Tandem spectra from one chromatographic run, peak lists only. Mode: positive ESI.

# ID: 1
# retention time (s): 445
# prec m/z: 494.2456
|mz|Abund|
|-----|-----|
|107.0801|20|
|135.1180|37|
|149.1299|20|
|158.9570|22|
|166.1213|23|
|167.1217|19|
|184.1319|27|
|288.9271|36|
|335.2812|21|
|336.2291|20|
|360.1960|42|
|360.9812|20|
|362.1942|41|
|405.2422|21|
|421.2584|21|
|429.1273|20|
|438.3012|23|
|451.3202|34|
|458.3191|21|
|491.2537|100|
|492.2559|59|
|492.2862|76|

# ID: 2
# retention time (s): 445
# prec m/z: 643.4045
|mz|Abund|
|-----|-----|
|179.0671|32|
|226.9497|46|
|286.0949|30|
|350.9398|29|
|360.1840|32|
|382.1692|35|
|384.1399|31|
|433.1015|39|
|445.3607|28|
|453.3532|29|
|494.3066|59|
|495.2979|28|
|503.3406|30|
|509.2950|33|
|530.1730|30|
|533.3131|28|
|537.2656|36|
|595.4011|30|
|639.4142|28|
|640.2900|30|
|640.4016|100|
|641.4586|44|

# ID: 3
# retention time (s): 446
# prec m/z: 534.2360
|mz|Abund|
|-----|-----|
|147.0838|32|
|246.1512|46|
|274.0847|33|
|287.0447|36|
|305.1541|40|
|360.1896|34|
|398.1511|34|
|400.9280|36|
|410.2965|37|
|417.2537|39|
|432.2272|100|
|433.2222|63|
|434.2193|100|
|436.2376|37|
|454.3408|33|
|459.3889|39|
|475.8585|34|
|491.5235|35|
|506.0046|36|
|510.2878|36|
|531.2181|35|
|532.2554|83|

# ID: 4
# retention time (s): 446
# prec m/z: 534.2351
|mz|Abund|
|-----|-----|
|130.8553|10|
|134.1026|10|
|161.0994|11|
|173.1323|11|
|210.0770|12|
|222.0789|11|
|226.9533|11|
|243.9560|9|
|334.0480|10|
|337.2668|11|
|349.2579|10|
|355.1614|10|
|363.1628|11|
|404.2744|12|
|408.9726|9|
|432.2265|100|
|433.2253|42|
|434.2256|31|
|477.2365|10|
|490.2583|37|
|491.4938|10|
|532.2534|59|

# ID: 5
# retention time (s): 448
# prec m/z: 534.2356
|mz|Abund|
|-----|-----|
|147.0407|8|
|245.1165|10|
|254.0717|9|
|280.1999|9|
|333.1069|8|
|343.1902|9|
|345.2019|10|
|362.9164|10|
|391.2907|9|
|398.1553|13|
|415.7970|8|
|426.2810|12|
|431.0843|10|
|432.2246|100|
|433.2304|22|
|434.2253|41|
|435.2350|15|
|440.2707|10|
|477.2018|9|
|488.2505|14|
|531.3702|13|
|532.3375|12|

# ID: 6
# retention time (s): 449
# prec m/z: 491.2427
|mz|Abund|
|-----|-----|
|135.1227|27|
|155.0357|26|
|184.1313|41|
|185.1161|23|
|279.2044|26|
|288.9221|25|
|333.2523|37|
|333.7520|24|
|334.2576|76|
|334.7655|93|
|335.2668|29|
|337.2691|40|
|343.1747|26|
|348.6849|23|
|415.1959|24|
|419.1922|28|
|483.3577|27|
|486.3571|27|
|488.2555|82|
|489.2532|100|
|489.3317|30|
|489.3839|35|

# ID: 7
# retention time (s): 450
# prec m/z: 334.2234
|mz|Abund|
|-----|-----|
|111.1127|66|
|131.0018|100|
|156.0970|62|
|216.0067|69|
|226.8030|59|
|276.0384|74|
|287.0213|63|
|297.1680|53|
|297.2949|62|
|310.1797|66|
|315.2852|53|
|316.1831|51|
|332.3287|56|

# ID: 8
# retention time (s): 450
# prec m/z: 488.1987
|mz|Abund|
|-----|-----|
|109.1033|39|
|155.0307|45|
|170.0565|41|
|174.0275|51|
|177.1183|48|
|205.1059|47|
|229.1131|41|
|278.1880|39|
|297.2229|51|
|321.2769|44|
|333.7647|43|
|334.7642|48|
|335.2486|53|
|343.1821|54|
|365.1531|52|
|405.1823|42|
|405.2985|66|
|441.3016|42|
|449.2957|39|
|464.0663|42|
|485.7929|42|
|486.3392|100|

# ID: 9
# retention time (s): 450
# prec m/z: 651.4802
|mz|Abund|
|-----|-----|
|240.8331|3|
|249.1258|3|
|256.1336|3|
|335.2542|17|
|336.2555|7|
|337.1968|6|
|337.2695|100|
|338.2725|26|
|339.2735|5|
|357.0230|3|
|357.1509|4|
|382.1811|3|
|421.2954|3|
|449.0215|4|
|462.2037|3|
|497.2617|3|
|612.3673|3|
|628.6981|3|
|648.6751|3|
|649.3535|3|
|649.4499|8|
|649.5115|4|

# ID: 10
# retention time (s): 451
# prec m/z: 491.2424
|mz|Abund|
|-----|-----|
|163.0878|51|
|175.1040|51|
|203.1447|48|
|205.9905|49|
|219.1738|56|
|240.2625|47|
|254.1414|66|
|263.1067|53|
|301.1821|56|
|338.2716|51|
|353.2923|58|
|360.1812|67|
|365.1506|58|
|367.1777|51|
|376.9139|47|
|405.1830|53|
|434.7106|83|
|453.3331|53|
|488.2602|100|
|488.3905|51|
|489.2115|52|
|489.2919|57|

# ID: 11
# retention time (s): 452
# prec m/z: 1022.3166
|mz|Abund|
|-----|-----|
|170.0157|41|
|216.0138|53|
|300.1125|46|
|373.2157|46|
|377.1660|64|
|393.1672|67|
|411.1906|64|
|472.0878|64|
|524.2229|58|
|588.2425|67|
|604.2047|100|
|614.1799|43|
|803.3286|44|
|860.4404|51|
|890.3263|44|
|893.3864|49|
|906.4161|42|
|924.4332|43|
|925.4373|42|
|942.4309|49|
|972.3926|45|
|973.3987|41|

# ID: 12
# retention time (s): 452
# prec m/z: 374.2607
|mz|Abund|
|-----|-----|
|160.1189|100|
|172.9731|74|
|311.1911|69|
|334.9695|78|
|337.2749|65|

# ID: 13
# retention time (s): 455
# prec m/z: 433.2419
|mz|Abund|
|-----|-----|
|133.1022|46|
|135.1113|51|
|163.1488|58|
|169.0878|53|
|171.0286|49|
|214.1279|49|
|226.9496|100|
|258.1217|71|
|259.1680|62|
|275.1602|56|
|286.1729|54|
|296.1506|64|
|308.2524|64|
|314.8936|56|
|348.1729|51|
|355.1763|50|
|367.1968|46|
|387.3294|51|
|413.3337|46|
|416.2432|54|
|417.3290|51|
|433.2444|59|

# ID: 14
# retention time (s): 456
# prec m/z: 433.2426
|mz|Abund|
|-----|-----|
|129.0635|33|
|158.1158|29|
|158.9625|28|
|188.0954|31|
|198.1929|28|
|208.9540|30|
|226.9500|100|
|278.8893|27|
|307.1463|27|
|331.1237|33|
|350.0469|28|
|351.2950|30|
|353.2668|27|
|355.2104|37|
|362.1740|30|
|367.3420|38|
|388.0780|36|
|389.1920|32|
|415.3550|29|
|430.2174|30|
|430.3155|29|
|431.2639|29|

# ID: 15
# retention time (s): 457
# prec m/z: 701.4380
|mz|Abund|
|-----|-----|
|107.0825|27|
|173.1350|31|
|185.1301|26|
|207.0944|29|
|226.0491|25|
|226.9514|30|
|265.1738|26|
|296.1166|25|
|301.1745|25|
|343.9058|25|
|374.3037|28|
|382.1753|100|
|383.1696|28|
|384.1779|28|
|397.2644|28|
|412.9903|32|
|427.2759|33|
|538.3054|31|
|567.8852|25|
|632.2067|26|
|658.2181|28|
|681.4310|28|

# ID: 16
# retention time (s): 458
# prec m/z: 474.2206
|mz|Abund|
|-----|-----|
|133.0631|66|
|176.0240|67|
|177.1106|64|
|179.1048|79|
|190.1199|90|
|231.1750|69|
|244.1517|67|
|270.9771|100|
|336.9050|72|
|352.1791|70|
|389.1170|72|
|391.8771|66|
|415.2492|69|
|419.2687|70|
|427.1644|64|
|431.1626|69|
|451.1412|82|
|451.9064|63|
|454.2908|64|
|458.3541|78|
|458.8611|72|
|471.3432|67|

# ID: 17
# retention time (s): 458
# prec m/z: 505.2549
|mz|Abund|
|-----|-----|
|91.0544|48|
|110.0281|44|
|124.8977|45|
|133.1021|70|
|143.0319|48|
|151.1121|53|
|158.9599|46|
|198.0863|63|
|261.1159|46|
|284.2911|45|
|311.1586|46|
|315.2255|48|
|359.2338|48|
|370.2034|53|
|380.1733|100|
|381.1749|44|
|398.1607|45|
|430.3862|54|
|442.2975|53|
|463.1888|44|
|485.8242|50|
|503.3343|59|

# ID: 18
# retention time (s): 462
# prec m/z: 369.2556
|mz|Abund|
|-----|-----|
|127.0663|77|
|190.0981|89|
|219.0473|92|
|267.2150|70|
|282.1048|92|
|289.9044|70|
|295.0971|100|
|298.8275|85|
|323.0775|96|
|325.8945|66|
|331.1851|89|
|346.2600|96|
|350.2607|74|
|353.2442|74|
|354.2733|70|
|367.2344|74|

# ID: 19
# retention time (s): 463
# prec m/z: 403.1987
|mz|Abund|
|-----|-----|
|114.9597|14|
|125.0958|16|
|137.0681|13|
|189.9911|11|
|215.0519|13|
|256.0354|13|
|271.0306|15|
|282.1534|15|
|285.1776|14|
|285.2112|12|
|285.2650|13|
|319.9664|18|
|325.1694|18|
|325.2704|100|
|326.1360|16|
|326.2758|35|
|345.6605|16|
|356.2047|15|
|375.2241|12|
|400.3126|12|
|401.0844|13|
|403.1929|11|

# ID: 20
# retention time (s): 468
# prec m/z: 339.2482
|mz|Abund|
|-----|-----|
|105.0659|19|
|135.0049|26|
|153.1637|18|
|167.0679|24|
|173.0301|19|
|219.8989|19|
|220.9387|21|
|233.1910|21|
|242.1566|22|
|258.2782|24|
|260.1008|21|
|261.0258|22|
|293.2267|22|
|296.2292|19|
|299.2298|19|
|303.3291|20|
|320.1975|21|
|335.0158|21|
|336.7515|24|
|337.0935|30|
|337.2333|19|
|337.2666|100|

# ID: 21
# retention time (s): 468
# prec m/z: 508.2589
|mz|Abund|
|-----|-----|
|155.0730|55|
|231.0751|43|
|237.1055|43|
|243.1298|47|
|248.9157|54|
|269.8557|48|
|282.9172|37|
|333.2119|37|
|370.2645|39|
|385.0145|38|
|463.8268|43|
|465.3335|25|
|468.2639|38|
|469.3107|43|
|475.3125|40|
|493.1224|38|
|505.3127|56|
|506.1978|55|
|506.3032|100|

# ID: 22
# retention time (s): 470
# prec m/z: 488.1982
|mz|Abund|
|-----|-----|
|136.1124|30|
|144.1026|78|
|145.1097|28|
|203.1562|27|
|216.1300|24|
|273.8418|31|
|340.2881|26|
|349.1316|27|
|387.3061|25|
|403.3030|36|
|423.2852|25|
|432.3461|57|
|441.9757|24|
|452.2663|29|
|468.3229|100|
|469.3246|41|
|470.3225|46|
|471.3235|31|
|485.2152|58|
|485.2576|24|
|485.3118|36|
|485.7893|24|

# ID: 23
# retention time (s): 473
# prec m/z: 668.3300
|mz|Abund|
|-----|-----|
|149.1300|9|
|153.0946|10|
|337.2665|47|
|338.2682|19|
|344.0526|10|
|355.9637|10|
|357.2224|9|
|364.2847|17|
|382.1751|100|
|383.1720|33|
|384.1728|17|
|386.1824|11|
|389.1322|11|
|399.9050|10|
|406.3326|9|
|417.8150|9|
|457.3871|10|
|541.2950|12|
|558.1444|9|
|665.7470|10|
|665.8907|9|
|666.3837|9|

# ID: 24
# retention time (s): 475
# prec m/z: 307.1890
|mz|Abund|
|-----|-----|
|139.0459|16|
|139.1468|13|
|151.1073|11|
|172.1416|12|
|175.1515|12|
|206.0992|14|
|257.0808|17|
|261.2222|12|
|267.8561|14|
|270.1437|12|
|273.1410|11|
|280.1833|14|
|285.1878|11|
|304.2585|13|
|305.1564|100|
|305.2141|11|
|305.2570|12|
|305.3023|21|

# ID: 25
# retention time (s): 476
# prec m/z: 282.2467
|mz|Abund|
|-----|-----|
|100.0711|24|
|109.0974|21|
|110.1033|21|
|111.1123|28|
|123.1182|21|
|127.1112|21|
|137.0984|21|
|142.1191|21|
|154.1331|26|
|156.1383|25|
|170.1560|21|
|179.1775|25|
|181.1570|20|
|189.1618|23|
|207.1702|32|
|210.9460|26|
|224.2399|20|
|226.2156|36|
|240.2272|20|
|247.2392|100|
|265.2555|53|
|280.1500|21|

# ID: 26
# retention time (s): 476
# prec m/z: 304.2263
|mz|Abund|
|-----|-----|
|119.0880|74|
|121.9931|53|
|177.1293|58|
|207.1711|100|
|235.2711|67|
|246.1956|50|
|253.2137|47|
|254.2272|61|
|302.1213|56|

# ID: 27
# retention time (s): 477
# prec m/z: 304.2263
|mz|Abund|
|-----|-----|
|163.1564|43|
|172.9411|52|
|189.1659|100|
|193.0500|37|
|197.1576|42|
|197.8874|34|
|207.1702|46|
|220.9239|46|
|228.0545|40|
|253.2166|32|
|254.2132|50|
|261.2219|39|
|285.1908|39|
|285.2412|48|
|285.8968|58|
|300.1218|36|
|301.1321|43|
|302.1728|37|

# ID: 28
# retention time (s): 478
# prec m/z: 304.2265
|mz|Abund|
|-----|-----|
|114.1459|54|
|157.1186|60|
|162.9046|55|
|189.1688|62|
|190.1689|78|
|192.9391|54|
|201.1019|49|
|207.1727|100|
|220.8466|45|
|228.0210|43|
|253.2134|93|
|256.0379|55|
|263.9033|86|
|264.3015|67|
|264.7837|56|
|265.9452|54|
|283.1744|74|
|287.1627|42|
|302.1238|50|
|302.2656|71|
|302.7190|60|

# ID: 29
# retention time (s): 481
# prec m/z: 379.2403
|mz|Abund|
|-----|-----|
|109.0642|6|
|125.0627|8|
|137.0576|34|
|138.0588|10|
|146.1064|6|
|151.0734|10|
|151.1101|11|
|161.0960|6|
|165.0916|7|
|177.1270|6|
|193.1271|9|
|203.1396|6|
|221.1583|8|
|237.1768|6|
|249.1771|6|
|261.1810|6|
|299.2067|6|
|304.2591|7|
|333.2749|15|
|361.2737|100|
|362.2764|22|
|363.2838|6|

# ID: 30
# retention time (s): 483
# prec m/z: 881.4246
|mz|Abund|
|-----|-----|
|214.9909|68|
|217.1288|67|
|220.9391|64|
|226.9415|64|
|254.1068|83|
|301.1609|88|
|313.0889|63|
|314.1284|65|
|326.0960|63|
|326.1212|68|
|336.9311|57|
|424.1889|82|
|433.2977|99|
|468.5576|57|
|471.2705|57|
|498.9017|57|
|509.8762|60|
|696.4116|100|
|727.3727|72|
|785.4492|64|
|813.8502|57|
|838.2101|69|

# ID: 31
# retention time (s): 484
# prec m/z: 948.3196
|mz|Abund|
|-----|-----|
|133.9760|37|
|263.9240|33|
|408.1283|29|
|673.2692|38|
|685.3406|31|
|715.2953|31|
|747.3286|84|
|748.3234|43|
|779.2673|33|
|780.2520|32|
|847.3692|62|
|848.3273|72|
|849.3510|39|
|886.4154|41|
|887.4236|40|
|899.3844|37|
|912.8557|31|
|916.3966|50|
|917.4100|32|
|930.4088|100|
|931.4117|68|
|933.4003|36|

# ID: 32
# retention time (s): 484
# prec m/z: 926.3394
|mz|Abund|
|-----|-----|
|359.1584|70|
|361.1637|46|
|379.1613|42|
|380.1737|42|
|409.1920|57|
|421.1181|43|
|508.2126|91|
|553.2294|70|
|557.2153|45|
|657.2892|63|
|707.3348|51|
|756.2772|42|
|789.9662|49|
|794.3226|74|
|795.3293|59|
|796.3183|45|
|876.4064|80|
|877.4133|57|
|908.4393|100|
|910.4419|57|
|922.0025|80|
|924.2452|45|

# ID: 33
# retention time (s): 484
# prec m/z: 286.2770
|mz|Abund|
|-----|-----|
|129.0522|60|
|144.1144|64|
|165.0043|41|
|174.9883|49|
|175.0620|54|
|177.1664|52|
|178.0865|54|
|217.0817|62|
|220.9301|46|
|249.1452|53|
|265.1602|61|
|279.0920|41|
|284.2947|93|
|284.3286|100|

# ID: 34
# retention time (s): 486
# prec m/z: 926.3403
|mz|Abund|
|-----|-----|
|281.1342|32|
|377.1712|35|
|409.1948|35|
|423.1908|31|
|553.2338|100|
|554.2227|38|
|575.2079|31|
|657.3029|38|
|658.3021|38|
|707.3342|81|
|756.2736|69|
|757.2891|31|
|794.3293|51|
|876.4116|61|
|878.4033|40|
|880.4639|63|
|892.4188|35|
|908.4271|79|
|909.4363|56|
|910.4293|48|
|922.0093|44|
|922.9953|36|

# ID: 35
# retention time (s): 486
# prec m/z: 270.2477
|mz|Abund|
|-----|-----|
|95.0814|54|
|134.8434|52|
|140.1062|100|
|167.1815|39|
|180.0650|59|
|188.1092|46|
|211.1110|41|
|228.2307|34|
|231.9657|60|
|240.1458|45|
|247.0833|41|
|268.2571|52|

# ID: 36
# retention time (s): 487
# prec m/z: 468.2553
|mz|Abund|
|-----|-----|
|95.0465|3|
|98.9518|3|
|113.1325|3|
|158.9653|3|
|188.1202|5|
|214.2507|3|
|239.2002|3|
|262.9330|3|
|271.9851|4|
|281.1470|3|
|294.0254|5|
|308.7528|3|
|314.1779|3|
|341.1665|3|
|370.2655|3|
|371.9865|3|
|382.2370|3|
|413.2639|3|
|436.2602|4|
|440.2589|3|
|449.3531|3|
|466.5320|100|

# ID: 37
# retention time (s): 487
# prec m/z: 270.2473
|mz|Abund|
|-----|-----|
|97.0648|50|
|109.0995|41|
|156.9672|43|
|195.1156|72|
|198.0615|49|
|211.0562|49|
|214.0847|60|
|233.2312|51|
|235.2013|47|
|239.0956|60|
|241.8447|55|
|251.1470|71|
|253.2007|42|
|254.2529|51|
|268.1627|41|
|268.2613|100|

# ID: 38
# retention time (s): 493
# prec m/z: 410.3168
|mz|Abund|
|-----|-----|
|95.0852|6|
|107.0709|6|
|109.0620|6|
|109.1008|6|
|122.0951|55|
|123.0795|32|
|124.0825|9|
|140.1055|60|
|141.1106|10|
|151.1490|6|
|193.0807|6|
|267.1761|7|
|270.2765|68|
|271.2831|13|
|305.1898|6|
|327.0761|7|
|352.2878|8|
|367.2529|9|
|371.1692|6|
|375.2628|6|
|392.3501|100|
|393.3525|33|

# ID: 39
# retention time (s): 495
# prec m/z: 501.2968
|mz|Abund|
|-----|-----|
|95.0852|6|
|135.0051|6|
|185.8644|5|
|226.9538|6|
|262.0364|6|
|300.9638|5|
|301.1848|6|
|307.2195|5|
|334.2756|10|
|347.1863|6|
|362.9336|9|
|388.8034|7|
|430.9316|7|
|432.3429|100|
|433.3573|15|
|455.1609|10|
|456.1930|6|
|464.7491|10|
|483.3631|6|
|490.8590|6|
|495.0468|6|
|499.3289|6|

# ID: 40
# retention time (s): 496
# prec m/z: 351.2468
|mz|Abund|
|-----|-----|
|150.1306|35|
|199.0846|31|
|218.1707|30|
|227.1243|28|
|242.9192|37|
|291.2374|33|
|336.1024|46|
|336.2483|30|
|340.6847|47|
|349.1819|100|
|349.2737|32|

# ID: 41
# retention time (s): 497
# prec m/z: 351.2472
|mz|Abund|
|-----|-----|
|160.1362|8|
|246.8579|8|
|257.0872|11|
|257.8726|8|
|265.8605|9|
|275.1143|9|
|284.2344|8|
|287.2580|9|
|291.2272|8|
|295.2740|6|
|298.7485|9|
|307.2579|11|
|314.1528|11|
|331.3047|7|
|331.9279|9|
|348.2775|8|
|348.7808|11|
|349.1829|100|
|349.2603|9|

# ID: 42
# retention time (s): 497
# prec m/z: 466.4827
|mz|Abund|
|-----|-----|
|135.0074|35|
|156.0982|33|
|190.0899|32|
|242.2853|29|
|307.2719|25|
|331.2250|24|
|340.8574|30|
|351.2727|26|
|365.1221|24|
|365.2438|30|
|367.1361|25|
|381.8748|29|
|383.9149|28|
|399.2735|28|
|423.2262|26|
|425.3820|26|
|427.2430|29|
|443.2357|26|
|463.2698|19|
|463.7771|34|
|464.2766|100|
|464.3461|23|

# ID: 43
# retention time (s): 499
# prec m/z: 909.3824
|mz|Abund|
|-----|-----|
|135.0051|14|
|226.9498|43|
|227.1094|15|
|333.2176|16|
|343.0135|12|
|432.3398|38|
|433.3537|13|
|435.2402|22|
|457.3423|22|
|458.3477|12|
|464.2683|19|
|465.2795|15|
|468.2383|14|
|497.2244|17|
|513.0079|13|
|570.2776|48|
|571.2836|15|
|698.3589|100|
|699.3641|55|
|700.3655|22|
|710.3673|16|
|843.3099|17|

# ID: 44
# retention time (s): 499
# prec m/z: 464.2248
|mz|Abund|
|-----|-----|
|219.1358|78|
|226.0552|59|
|232.0898|64|
|249.1234|83|
|251.0742|66|
|270.3074|100|
|300.0569|70|
|317.2463|66|
|326.8941|80|
|330.9066|64|
|340.1966|59|
|353.2520|59|
|371.1041|67|
|389.2157|64|
|404.9111|66|
|420.7087|59|
|430.3496|80|

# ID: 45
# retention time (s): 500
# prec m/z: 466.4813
|mz|Abund|
|-----|-----|
|153.0974|44|
|186.0842|25|
|242.2838|26|
|251.1530|26|
|266.0909|31|
|361.2601|29|
|376.7752|24|
|401.2998|29|
|429.2564|24|
|462.1578|27|
|463.7118|26|
|463.7804|63|
|464.2792|100|

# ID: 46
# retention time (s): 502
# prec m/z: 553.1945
|mz|Abund|
|-----|-----|
|211.1021|41|
|214.1571|33|
|226.9563|40|
|299.1612|29|
|306.2193|49|
|309.2244|30|
|323.2261|41|
|354.0599|31|
|355.1989|41|
|382.1713|53|
|408.1844|29|
|419.1808|37|
|420.2106|35|
|461.8582|32|
|493.5515|29|
|497.1442|34|
|550.2650|34|
|550.3323|30|
|550.3743|46|
|551.2097|36|
|551.2430|34|
|551.3502|100|

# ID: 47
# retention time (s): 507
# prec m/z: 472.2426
|mz|Abund|
|-----|-----|
|99.0743|79|
|131.0054|83|
|210.1287|89|
|250.1603|78|
|290.9925|75|
|334.2113|68|
|348.2469|68|
|360.8725|87|
|371.2567|68|
|404.0900|68|
|405.1225|68|
|407.3121|84|
|413.3415|78|
|416.9982|79|
|441.1807|75|
|441.2476|75|
|451.2000|78|
|453.3567|70|
|466.4872|100|
|468.5404|75|
|469.5609|84|
|470.4751|98|

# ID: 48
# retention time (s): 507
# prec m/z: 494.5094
|mz|Abund|
|-----|-----|
|147.1105|72|
|172.1309|78|
|173.0813|90|
|226.9482|75|
|254.2490|54|
|265.1436|52|
|265.1987|81|
|270.3151|48|
|271.3186|52|
|280.0996|67|
|288.9152|54|
|292.9133|70|
|351.2422|57|
|423.2787|57|
|424.9669|57|
|425.1310|54|
|425.2869|70|
|450.1483|54|
|491.4183|55|
|492.3002|100|
|492.5304|75|

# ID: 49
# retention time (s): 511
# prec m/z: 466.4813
|mz|Abund|
|-----|-----|
|115.9582|45|
|146.1062|65|
|160.1463|47|
|174.9857|54|
|213.0813|40|
|242.2848|44|
|245.0981|50|
|255.2117|49|
|262.1107|40|
|291.2274|44|
|329.2654|59|
|339.2799|42|
|353.1660|42|
|361.2546|65|
|403.7469|41|
|421.2762|50|
|423.2398|100|
|431.3615|42|
|432.3745|50|
|434.2466|42|
|464.2734|66|
|464.4921|42|

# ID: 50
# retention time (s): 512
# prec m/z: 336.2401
|mz|Abund|
|-----|-----|
|149.0041|18|
|149.0891|24|
|150.9436|15|
|156.0958|18|
|164.0525|15|
|178.1272|61|
|187.1348|74|
|196.1411|27|
|215.1456|16|
|226.2508|18|
|267.1600|22|
|275.1607|15|
|281.2158|25|
|295.2034|17|
|298.2091|17|
|299.2263|33|
|303.1808|15|
|303.2258|17|
|317.2416|37|
|317.3020|100|
|325.7046|18|
|326.3260|17|

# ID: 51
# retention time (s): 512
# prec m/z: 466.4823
|mz|Abund|
|-----|-----|
|134.1097|35|
|137.1381|45|
|151.1515|35|
|177.0977|52|
|214.2525|35|
|227.1245|43|
|239.0924|35|
|242.2790|46|
|259.1268|42|
|267.1632|35|
|339.2840|63|
|349.2844|42|
|354.2925|39|
|365.2403|35|
|372.7427|41|
|413.3376|38|
|420.2397|37|
|422.2243|42|
|423.2390|100|
|463.3025|41|
|464.2221|36|
|464.2779|43|

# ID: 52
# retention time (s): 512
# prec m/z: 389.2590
|mz|Abund|
|-----|-----|
|133.0794|68|
|149.0211|86|
|167.0349|76|
|196.1758|100|
|260.1463|75|
|267.1730|68|
|302.9591|93|
|329.0742|69|
|333.2126|88|
|353.3120|75|
|371.1579|64|
|375.1821|68|
|387.2565|53|

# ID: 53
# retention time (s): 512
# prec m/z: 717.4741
|mz|Abund|
|-----|-----|
|139.0765|10|
|279.2119|10|
|294.1230|22|
|295.1256|9|
|305.1656|9|
|355.2496|30|
|356.2527|10|
|373.2588|16|
|374.2654|14|
|382.1783|16|
|383.1662|12|
|384.1732|19|
|399.2146|25|
|401.2561|100|
|402.2591|25|
|430.9279|12|
|443.8437|9|
|559.4536|9|
|637.4509|9|
|713.4467|10|
|714.4130|19|
|715.4106|15|

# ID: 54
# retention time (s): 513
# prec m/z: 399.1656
|mz|Abund|
|-----|-----|
|146.0991|18|
|150.0844|17|
|151.9868|21|
|155.0907|20|
|175.0464|19|
|177.1110|17|
|199.0764|17|
|246.0898|17|
|274.2440|18|
|281.2191|21|
|293.1866|18|
|299.2236|17|
|323.1101|19|
|339.2858|100|
|340.2953|24|
|355.2545|22|
|373.2661|17|
|381.3311|17|
|396.3042|18|
|397.1751|17|
|397.3188|17|
|397.4829|17|

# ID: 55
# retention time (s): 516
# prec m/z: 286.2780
|mz|Abund|
|-----|-----|
|134.0659|75|
|136.0730|72|
|141.1608|72|
|144.1034|100|
|164.0932|73|
|174.9883|77|
|206.9571|73|
|216.0511|68|
|216.7829|87|
|220.9323|95|
|224.9944|73|
|238.9447|87|
|256.1566|80|
|263.9241|70|
|265.9125|68|
|266.0294|80|
|266.2598|72|
|268.2602|70|
|273.2167|92|
|279.0057|77|
|284.2211|78|
|284.3354|70|

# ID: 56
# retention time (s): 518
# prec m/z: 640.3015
|mz|Abund|
|-----|-----|
|137.0588|10|
|163.0701|9|
|163.9632|11|
|171.1119|8|
|200.0937|8|
|226.9457|9|
|242.2034|10|
|255.1353|11|
|279.1717|9|
|281.2433|9|
|297.8687|10|
|299.1544|9|
|352.1494|9|
|354.1428|100|
|355.1451|24|
|356.1357|28|
|357.1399|9|
|360.1812|16|
|548.6674|8|
|625.4957|9|
|637.3347|13|
|637.3928|9|

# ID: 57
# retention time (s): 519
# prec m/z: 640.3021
|mz|Abund|
|-----|-----|
|226.9477|3|
|227.1425|3|
|235.2043|4|
|290.1691|3|
|337.1468|3|
|351.2836|6|
|352.2976|3|
|353.2859|3|
|354.1418|100|
|354.1980|3|
|355.1095|3|
|355.1447|26|
|356.1397|17|
|356.2052|3|
|357.1438|9|
|371.9481|3|
|374.9279|3|
|422.9115|3|
|447.8770|3|
|495.0696|3|
|569.5940|3|
|606.3822|3|

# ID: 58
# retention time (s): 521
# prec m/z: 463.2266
|mz|Abund|
|-----|-----|
|103.0347|42|
|109.0642|35|
|189.1587|50|
|210.0343|35|
|239.1481|38|
|262.9396|35|
|270.3111|45|
|379.0890|35|
|389.7464|40|
|391.1893|43|
|393.2935|35|
|415.1815|40|
|415.3518|37|
|422.2207|40|
|424.7880|36|
|426.3519|39|
|433.2445|46|
|443.3592|49|
|450.2428|39|
|460.3000|48|
|460.8166|35|
|461.3672|100|

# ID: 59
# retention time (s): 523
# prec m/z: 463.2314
|mz|Abund|
|-----|-----|
|121.0983|52|
|128.1499|51|
|146.0751|72|
|158.0110|66|
|173.1301|57|
|204.1475|60|
|226.9508|51|
|369.3550|94|
|370.3652|54|
|388.2276|54|
|389.2201|70|
|394.2133|54|
|397.3126|51|
|398.3499|58|
|421.3175|52|
|423.3374|54|
|425.3409|76|
|443.3597|100|
|444.3598|56|
|446.3865|60|
|456.3724|57|
|461.3591|94|

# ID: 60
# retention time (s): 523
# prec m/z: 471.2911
|mz|Abund|
|-----|-----|
|125.1294|49|
|155.0660|53|
|171.0029|47|
|217.0674|55|
|233.2221|58|
|265.9647|53|
|269.9545|46|
|276.1882|58|
|279.8941|62|
|289.1093|46|
|305.1485|58|
|322.2381|70|
|407.1125|72|
|414.0266|62|
|433.2934|50|
|467.9380|55|
|468.3728|61|
|468.4374|47|
|468.5397|46|
|469.3035|71|
|469.5453|99|
|471.2968|100|

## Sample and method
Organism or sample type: Cyanobacteria
Instrument: maXis
Preparation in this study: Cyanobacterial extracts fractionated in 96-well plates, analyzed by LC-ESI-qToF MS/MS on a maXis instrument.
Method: LC-ESI-qToF MS/MS, maXis
Data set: Cyanobacteria
